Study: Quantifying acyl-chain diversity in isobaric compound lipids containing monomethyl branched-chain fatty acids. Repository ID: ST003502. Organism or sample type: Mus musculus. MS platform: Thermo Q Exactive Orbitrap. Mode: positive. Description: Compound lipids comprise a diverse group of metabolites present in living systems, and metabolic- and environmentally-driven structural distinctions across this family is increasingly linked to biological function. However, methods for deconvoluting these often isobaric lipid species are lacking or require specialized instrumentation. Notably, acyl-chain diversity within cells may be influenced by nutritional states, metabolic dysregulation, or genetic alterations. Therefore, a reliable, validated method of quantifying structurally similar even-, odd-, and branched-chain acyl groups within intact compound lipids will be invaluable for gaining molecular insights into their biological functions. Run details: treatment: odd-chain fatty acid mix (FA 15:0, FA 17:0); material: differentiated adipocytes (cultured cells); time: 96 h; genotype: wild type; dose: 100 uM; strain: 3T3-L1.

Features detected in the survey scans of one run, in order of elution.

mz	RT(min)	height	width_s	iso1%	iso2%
672.6265	23.10	1.8e6	6	42	11
793.6321	23.10	5.1e5	19	49	16
737.7478	23.10	4.4e5	6	51	-
751.7644	23.10	4.1e5	6	47	19
689.5687	23.12	9.0e5	7	47	-
732.6157	23.12	3.7e5	8	46	-
411.3462	23.12	3.4e5	6	25	-
800.6762	23.14	4.1e5	20	64	-
800.7151	23.17	2.7e6	6	49	12
786.6997	23.17	2.2e6	7	46	10
838.6913	23.17	5.7e5	8	66	-
772.6841	23.17	5.1e5	7	52	-
744.6547	23.17	3.5e5	7	49	-
864.7071	23.18	7.4e5	8	64	19
865.7673	23.18	3.8e5	21	-	-
721.5773	23.20	1.4e6	7	42	10
854.7075	23.20	3.9e5	9	-	-
771.5895	23.21	8.3e5	10	53	18
812.6780	23.21	4.1e5	8	58	-
479.4088	23.21	4.1e5	7	51	-
465.3934	23.21	2.8e5	8	41	-
535.4722	23.23	3.1e5	8	41	-
587.5030	23.24	8.2e5	7	40	-
523.5079	23.24	3.2e5	6	36	-
780.7063	23.26	1.8e6	10	49	-
794.7218	23.26	1.6e6	10	59	14
766.6912	23.26	1.5e6	10	55	-
1425.3922	23.26	1.4e6	5	111	94
808.7373	23.26	1.2e6	10	54	17
1424.3908	23.26	9.8e5	5	-	-
745.5740	23.26	7.8e5	10	60	18
797.6064	23.26	4.6e5	13	54	-
453.3935	23.26	3.6e5	9	34	-
575.5028	23.27	5.4e5	22	-	-
451.3777	23.27	4.0e5	8	33	-
682.5974	23.27	3.0e5	6	-	-
871.7348	23.28	7.0e5	12	50	17
866.7796	23.28	6.6e5	19	59	27
577.5191	23.28	4.5e5	22	43	-
703.5841	23.30	8.0e5	12	47	15
890.7801	23.30	3.7e5	12	62	-
892.7960	23.30	3.0e5	21	-	-
895.7381	23.31	3.5e5	9	-	-
652.6596	23.33	5.1e5	6	49	-
845.7168	23.33	4.7e5	7	41	14
551.5035	23.34	4.3e5	21	46	-
870.7228	23.34	2.9e5	28	-	-
802.6913	23.39	2.2e6	19	57	-
814.6922	23.40	1.5e6	10	64	-
840.7082	23.40	1.0e6	5	59	-
807.6471	23.40	5.1e5	9	47	-
819.6482	23.40	3.4e5	8	56	-
646.6495	23.41	3.8e5	6	36	-
664.6598	23.41	3.7e5	6	35	-
882.7302	23.44	4.0e5	6	-	-
833.5842	23.44	3.9e5	6	55	-
883.7358	23.44	3.8e5	7	51	-
896.7457	23.44	3.3e5	9	80	-
817.6101	23.45	2.8e6	6	63	19
840.6830	23.45	1.5e6	5	72	-
869.7240	23.45	7.2e5	18	-	-
854.7021	23.45	7.2e5	5	75	24
1498.4096	23.45	7.2e5	5	145	-
839.6660	23.45	6.6e5	6	-	-
399.2520	23.45	3.3e5	6	31	-
467.3150	23.45	3.0e5	6	43	-
713.5491	23.45	2.9e5	6	71	-
645.4879	23.45	2.8e5	8	56	-
535.3780	23.46	2.9e5	6	46	-
878.7230	23.48	6.2e5	8	66	26
827.5903	23.48	3.4e5	12	-	-
852.7074	23.49	1.0e6	7	47	-
840.7633	23.49	4.2e5	7	-	-
845.7189	23.49	3.2e5	5	-	-
832.7384	23.51	3.0e6	9	55	-
848.7680	23.51	2.8e6	10	56	19
493.4248	23.51	1.7e6	8	33	-
807.7255	23.51	1.6e6	10	-	-
547.4715	23.51	1.6e6	9	37	-
868.7220	23.51	1.3e6	17	-	-
1542.2893	23.51	7.6e5	6	89	59
826.6928	23.51	4.6e5	7	65	-
894.7375	23.51	3.7e5	8	-	-
773.6628	23.51	3.1e5	4	47	-
874.7853	23.52	2.6e6	9	65	24
519.4403	23.52	2.5e6	8	32	-
811.6206	23.52	2.2e6	10	45	24
785.6057	23.52	1.6e6	11	48	17
521.4565	23.52	8.4e5	10	46	-
1516.2735	23.52	7.7e5	9	103	45
1568.3053	23.52	5.2e5	6	84	45
853.6067	23.52	3.6e5	10	87	71
794.7211	23.54	2.8e6	10	52	23
822.7526	23.54	2.3e6	11	50	17
549.4878	23.54	7.9e5	14	40	-
772.6396	23.54	3.8e5	10	-	-
808.7370	23.55	2.7e6	10	56	14
465.3934	23.55	7.8e5	8	33	-
467.4091	23.55	7.3e5	8	29	-
1490.2574	23.55	4.4e5	9	108	58
866.7226	23.57	2.4e6	8	58	-
871.6794	23.57	4.3e5	9	75	91
840.7074	23.58	1.3e6	10	71	-
781.7106	23.58	1.1e6	10	60	-
759.5894	23.58	9.9e5	10	55	18
768.7014	23.58	9.6e5	11	42	11
878.7789	23.58	2.9e5	21	46	-
537.5230	23.59	6.5e5	6	44	-
369.3356	23.59	5.6e5	8	25	-
642.6025	23.61	4.9e5	6	43	-
690.7846	23.64	2.4e6	7	61	16
883.7398	23.64	4.0e5	9	-	-
783.7254	23.64	3.0e5	10	-	-
797.7388	23.64	3.0e5	10	-	-
717.5997	23.65	1.2e6	11	51	14
439.3778	23.65	3.5e5	9	-	-
821.6625	23.67	3.0e6	9	56	16
872.7705	23.67	7.1e5	10	54	-
901.8060	23.67	2.8e5	10	41	-
858.7560	23.68	4.9e5	11	-	-
1572.4292	23.68	4.9e5	5	139	-
837.6388	23.68	4.4e5	10	68	26
828.7068	23.71	1.3e6	17	59	-
429.2398	23.71	6.6e5	14	-	-
833.6622	23.71	3.0e5	13	67	-
493.4078	23.73	1.3e6	219	-	-
236.0834	23.73	2.8e5	12	-	-
920.7687	23.74	4.7e5	7	68	-
913.6674	23.74	3.1e5	6	78	-
897.6935	23.75	1.5e6	6	65	22
871.6776	23.77	9.6e5	8	53	-
466.3796	23.77	3.1e5	216	-	-
867.6216	23.78	3.9e5	10	-	-
845.6623	23.78	2.9e5	8	47	-
846.7538	23.80	3.0e6	10	58	-
888.8007	23.80	2.7e6	9	67	20
774.6026	23.80	2.5e6	3	44	-
825.6366	23.80	1.9e6	10	58	30
840.7070	23.80	1.5e6	7	64	-
850.7778	23.80	1.4e6	9	48	-
764.5759	23.80	1.3e6	3	40	-
565.5661	23.80	1.2e6	6	-	-
663.4531	23.80	1.2e6	3	46	-
824.7624	23.80	1.2e6	10	-	-
547.4715	23.80	1.1e6	10	37	-
750.6600	23.80	1.0e6	3	59	-
666.6862	23.80	7.9e5	3	-	-
593.5976	23.80	7.8e5	4	-	-
750.5576	23.80	7.3e5	3	-	-
634.4524	23.80	5.1e5	17	-	-
762.6623	23.80	4.2e5	8	-	-
766.5320	23.80	4.1e5	5	44	-
694.7164	23.80	3.6e5	5	-	-
788.6776	23.80	3.6e5	3	-	-
391.2570	23.80	3.2e5	29	-	-
533.4559	23.81	2.0e6	8	37	-
864.7948	23.81	7.2e5	10	-	-
561.4873	23.81	5.5e5	8	51	-
1570.3205	23.83	8.3e5	8	122	63
882.7407	23.83	7.6e5	10	-	-
1596.3364	23.83	4.2e5	7	87	-
1544.3045	23.84	9.3e5	8	108	74
1518.2888	23.84	8.7e5	8	91	51
493.4247	23.84	8.5e5	8	37	-
481.4247	23.84	6.8e5	6	42	-
836.7675	23.86	2.9e6	10	48	16
507.4402	23.86	2.4e6	8	32	-
799.6210	23.86	2.1e6	11	54	23
535.4720	23.86	1.6e6	7	37	-
795.7258	23.86	1.4e6	10	-	-
519.4403	23.86	1.3e6	8	36	-
521.4565	23.86	7.8e5	10	48	-
479.4089	23.86	5.7e5	9	41	-
779.6198	23.86	5.4e5	10	-	-
841.6053	23.86	4.5e5	10	66	34
779.6346	23.86	3.9e5	6	-	-
509.4562	23.86	3.6e5	7	-	-
1492.2730	23.86	3.6e5	9	110	61
761.6652	23.86	3.0e5	8	-	-
851.6339	23.86	3.0e5	10	-	-
868.6245	23.86	2.9e5	12	71	-
773.6057	23.87	1.0e6	10	-	-
1646.4462	23.87	4.6e5	5	114	-
918.7539	23.87	4.5e5	12	74	-
563.5026	23.87	3.5e5	8	37	-
860.6819	23.88	3.1e5	7	-	-
854.7223	23.90	2.3e6	10	61	-
467.4094	23.90	3.5e5	10	32	-
796.7366	23.91	8.8e5	11	44	-
391.3106	23.91	2.9e5	235	-	-
731.6156	23.93	1.3e6	8	58	17
783.7218	23.93	4.8e5	10	-	-
453.3934	23.93	4.5e5	9	38	-
859.6782	23.93	4.1e5	8	-	-
811.7545	23.93	2.9e5	11	38	-
835.6780	23.97	2.2e6	9	60	19
886.7854	23.97	6.3e5	12	71	-
901.8050	23.97	4.0e5	10	-	-
494.4109	23.97	3.0e5	160	-	-
873.6935	23.99	1.9e6	8	60	32
871.7457	23.99	1.1e6	8	-	-
407.2559	23.99	7.2e5	220	-	-
914.8167	23.99	4.7e5	8	57	18
938.8176	23.99	3.9e5	6	77	29
889.6673	23.99	3.8e5	6	55	-
851.6526	23.99	3.7e5	6	67	25
924.7999	23.99	3.7e5	7	71	-
414.2691	24.00	1.2e6	10	-	-
847.6781	24.00	1.1e6	16	62	21
899.7093	24.00	7.0e5	7	66	41
910.7865	24.00	3.8e5	7	63	-
952.8310	24.00	3.3e5	6	63	29
912.8006	24.00	3.2e5	10	68	-
898.7828	24.01	3.6e5	7	63	-
922.7785	24.03	3.2e5	11	-	-
911.7079	24.04	6.0e5	4	56	-
906.7547	24.06	3.1e6	8	70	29
891.6693	24.06	3.6e5	4	-	-
885.6933	24.07	1.3e6	8	58	-
1624.3683	24.09	2.5e6	7	126	71
826.6885	24.09	1.4e6	8	-	-
1721.4680	24.09	7.9e5	4	140	96
854.7234	24.10	2.6e6	7	81	-
204.6793	24.10	6.5e5	9	-	-
859.6796	24.10	3.9e5	4	-	-
204.9301	24.10	3.4e5	9	-	-
801.6946	24.12	1.2e6	9	63	46
818.7868	24.13	2.8e6	8	54	-
575.5024	24.13	1.2e6	9	34	-
533.4561	24.13	7.4e5	11	-	-
881.6350	24.13	6.2e5	10	-	-
561.4872	24.13	5.3e5	12	-	-
536.4750	24.13	5.0e5	11	-	-
237.2207	24.13	4.7e5	5	-	-
311.2573	24.14	6.3e5	9	-	-
678.4783	24.14	3.3e5	50	-	-
495.4403	24.16	2.4e6	9	44	-
775.6824	24.16	9.2e5	9	70	-
628.3738	24.16	9.0e5	9	62	-
494.4274	24.16	8.1e5	9	-	-
546.3998	24.16	3.5e5	9	-	-
509.4560	24.17	4.2e5	5	-	-
792.6308	24.19	3.1e6	10	58	-
792.6458	24.19	2.3e6	10	-	-
1572.3363	24.19	2.2e6	9	116	64
1546.3207	24.19	1.6e6	7	95	53
792.6083	24.19	1.2e6	7	-	-
507.4404	24.19	1.1e6	9	44	-
800.6725	24.19	7.7e5	12	-	-
493.4247	24.20	2.5e6	8	-	-
824.7627	24.20	1.6e6	10	39	-
787.6222	24.20	1.2e6	10	47	27
797.7397	24.20	6.9e5	10	-	-
1520.3046	24.20	5.4e5	7	114	78
577.5184	24.20	4.5e5	13	-	-
899.7085	24.20	4.4e5	8	-	-
461.3620	24.20	3.7e5	21	-	-
914.8163	24.21	1.6e6	12	64	-
900.8010	24.21	1.4e6	12	-	-
523.4720	24.21	1.2e6	6	37	-
573.4874	24.21	5.8e5	10	-	-
882.6415	24.21	4.1e5	16	-	-
854.7803	24.21	3.5e5	8	-	-
481.4246	24.21	3.0e5	5	-	-
810.7523	24.23	1.6e6	10	54	-
873.6939	24.23	1.2e6	7	42	-
929.8352	24.23	7.6e5	9	-	-
750.5576	24.23	4.6e5	17	-	-
881.7982	24.23	4.2e5	3	-	-
855.7821	24.23	3.7e5	4	-	-
855.6212	24.23	3.0e5	9	62	-
467.4091	24.24	8.9e5	9	41	-
847.6766	24.24	3.1e5	7	-	-
745.6308	24.26	1.3e6	9	58	15
761.6049	24.26	2.8e5	4	-	-
886.7873	24.27	1.1e6	11	63	-
928.8318	24.27	9.1e5	11	-	-
1795.4847	24.29	3.1e5	5	136	-
394.2928	24.29	2.9e5	11	-	-
901.8051	24.30	7.9e5	11	-	-
865.6676	24.30	7.7e5	9	63	22
466.3796	24.30	3.3e5	14	-	-
866.7782	24.32	3.3e5	8	-	-
861.6937	24.33	1.6e6	7	55	29
887.7101	24.33	1.5e6	7	56	25
429.2399	24.33	4.5e5	6	36	-
899.7874	24.33	3.3e5	6	-	-
437.3449	24.34	1.3e6	14	16	-
876.7124	24.34	5.3e5	6	-	-
940.8320	24.34	4.7e5	9	53	-
926.8162	24.34	4.7e5	8	72	-
912.8002	24.34	4.2e5	6	54	-
911.7787	24.34	4.1e5	11	-	-
435.3212	24.34	4.0e5	14	-	-
948.7974	24.36	3.2e5	4	-	-
371.3150	24.36	2.8e5	27	-	-
925.7239	24.37	1.2e6	5	56	-
480.3953	24.37	5.7e5	15	-	-
1638.3844	24.37	3.5e5	3	78	-
895.6524	24.39	3.7e5	3	-	-
1613.3705	24.39	3.6e5	4	-	-
936.7975	24.39	3.5e5	4	-	-
391.3101	24.39	3.0e5	11	-	-
899.7074	24.40	2.7e6	8	65	21
853.6654	24.40	2.6e6	8	64	24
1652.3988	24.40	1.2e6	4	116	71
880.7145	24.40	9.4e5	4	76	-
864.6949	24.40	5.4e5	6	-	-
950.8187	24.40	4.7e5	4	-	-
399.3464	24.40	3.4e5	35	-	-
208.1831	24.42	4.3e5	8	-	-
313.2730	24.42	3.1e5	3	-	-
1626.3825	24.43	2.3e6	6	106	63
815.7106	24.43	1.1e6	4	-	-
873.6895	24.43	9.7e5	7	72	-
261.1481	24.43	6.3e5	34	-	-
576.5061	24.44	5.5e5	6	-	-
1870.5012	24.44	5.2e5	5	-	-
237.2208	24.44	3.3e5	9	-	-
789.6977	24.46	1.7e6	9	46	-
201.6793	24.46	7.8e5	9	-	-
201.9302	24.46	4.4e5	9	-	-
827.6534	24.47	3.1e6	13	77	22
664.4575	24.47	4.0e5	9	-	-
311.2573	24.47	3.4e5	12	-	-
272.1853	24.47	2.8e5	12	-	-
550.4914	24.49	1.5e6	9	-	-
801.6384	24.49	1.4e6	12	62	-
546.4000	24.49	3.3e5	15	-	-
1574.3501	24.50	2.2e6	9	111	70
811.7419	24.50	7.4e5	6	-	-
894.8064	24.50	4.0e5	6	-	-
507.4405	24.52	2.5e6	9	29	-
533.4562	24.52	2.3e6	9	36	-
495.4404	24.52	1.0e6	6	32	-
928.8305	24.52	8.9e5	15	-	-
523.4718	24.52	8.2e5	8	-	-
824.7694	24.53	2.4e6	9	54	25
563.5035	24.53	1.2e6	7	43	-
1548.3366	24.53	9.2e5	8	130	71
481.4244	24.53	8.5e5	7	37	-
519.4399	24.54	3.9e5	9	-	-
1523.3214	24.54	3.5e5	6	-	-
869.8020	24.54	3.2e5	4	-	-
759.6466	24.56	1.5e6	8	41	-
864.7144	24.56	1.5e6	12	-	-
420.3183	24.56	3.7e5	5	-	-
452.3214	24.56	3.4e5	69	-	-
812.7576	24.56	3.1e5	7	-	-
537.4888	24.57	1.3e6	6	50	-
929.8353	24.57	6.9e5	15	-	-
824.6825	24.57	5.9e5	9	-	-
573.4866	24.57	3.8e5	9	-	-
947.7907	24.57	3.8e5	4	-	-
915.8171	24.59	7.3e5	15	-	-
887.7118	24.59	5.2e5	9	57	-
861.6932	24.59	4.0e5	7	-	-
862.6976	24.59	3.6e5	6	-	-
316.2112	24.59	3.1e5	3	-	-
863.7094	24.60	2.8e6	11	-	-
865.7148	24.60	5.9e5	9	-	-
855.6739	24.60	3.4e5	7	-	-
880.6860	24.60	3.0e5	6	-	-
927.7409	24.63	5.2e5	8	61	-
413.2657	24.64	2.7e6	8	26	5
938.8149	24.64	5.9e5	9	51	-
901.8028	24.64	5.1e5	12	-	-
917.7012	24.64	4.2e5	6	70	-
435.3211	24.64	3.9e5	13	-	-
422.3261	24.64	3.0e5	11	-	-
901.7254	24.66	2.7e6	7	70	22
926.8166	24.66	9.7e5	5	55	-
940.8333	24.66	9.0e5	7	74	-
954.8453	24.66	7.7e5	7	61	-
912.7994	24.66	7.0e5	7	77	-
966.8468	24.66	6.0e5	9	74	29
952.8315	24.66	4.7e5	9	81	-
891.6844	24.66	4.6e5	6	67	-
764.5744	24.66	4.1e5	14	-	-
1946.5150	24.66	3.1e5	4	-	-
391.3100	24.66	2.8e5	9	-	-
479.3922	24.67	2.5e6	236	-	-
934.7853	24.69	1.8e6	7	65	35
1640.3961	24.70	3.4e5	3	-	-
1666.4127	24.70	3.3e5	4	61	-
1680.4303	24.72	2.6e6	4	101	61
909.6692	24.72	5.6e5	3	-	-
634.4523	24.73	3.5e5	15	-	-
663.4537	24.74	1.4e6	3	-	-
829.7278	24.74	1.2e6	7	65	-
913.7235	24.74	1.0e6	5	-	-
1650.4627	24.74	9.4e5	3	-	-
211.6871	24.74	7.2e5	5	-	-
803.7101	24.76	2.2e6	9	70	33
1623.4407	24.77	1.2e6	8	94	76
843.6703	24.79	1.2e6	8	-	-
311.2574	24.79	7.1e5	11	-	-
205.1832	24.80	1.4e6	10	-	-
205.4340	24.80	7.6e5	9	-	-
237.2208	24.80	5.9e5	9	-	-
